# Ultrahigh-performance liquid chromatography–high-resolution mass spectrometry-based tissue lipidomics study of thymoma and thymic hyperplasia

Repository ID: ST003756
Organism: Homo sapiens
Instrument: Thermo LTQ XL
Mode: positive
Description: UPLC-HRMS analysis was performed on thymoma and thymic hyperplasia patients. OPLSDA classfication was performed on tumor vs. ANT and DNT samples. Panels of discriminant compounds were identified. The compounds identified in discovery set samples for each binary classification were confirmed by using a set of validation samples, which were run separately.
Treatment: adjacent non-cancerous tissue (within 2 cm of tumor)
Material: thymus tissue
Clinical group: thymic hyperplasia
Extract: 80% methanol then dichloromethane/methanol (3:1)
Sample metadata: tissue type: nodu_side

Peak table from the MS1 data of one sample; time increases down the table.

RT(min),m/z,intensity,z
8.17,734.608,1.8e4,1
8.17,756.550,1.4e4,1
8.17,734.510,1.1e4,1
8.17,200.150,9.5e3,-
8.17,183.645,7.2e3,-
8.17,734.485,6.2e3,1
8.17,730.578,4.4e3,-
8.17,749.530,4.0e3,-
8.17,183.896,3.1e3,-
8.19,384.336,1.5e4,-
8.19,734.666,6.6e3,-
8.19,818.520,5.5e3,-
8.21,521.515,3.4e3,-
8.22,792.552,2.9e4,-
8.22,273.494,5.8e3,-
8.22,814.556,3.8e3,-
8.22,296.186,3.6e3,-
8.22,151.096,3.5e3,-
8.24,760.517,3.3e4,1
8.24,760.482,1.7e4,1
8.24,728.583,6.8e3,-
8.24,761.367,3.4e3,3
8.25,760.650,3.4e4,1
8.25,760.535,3.1e4,1
8.25,761.635,1.9e4,-
8.25,768.552,1.8e4,1
8.25,200.147,1.1e4,-
8.25,916.544,9.1e3,1
8.25,428.336,9.0e3,-
8.25,760.812,7.4e3,-
8.25,384.370,6.0e3,-
8.25,966.219,5.3e3,-
8.25,384.327,4.9e3,-
8.25,315.503,3.0e3,-
8.25,793.126,2.9e3,-
8.25,756.590,2.9e3,-
8.25,573.445,2.9e3,-
8.27,564.535,2.2e4,1
8.27,760.673,1.7e4,1
8.27,793.555,1.5e4,-
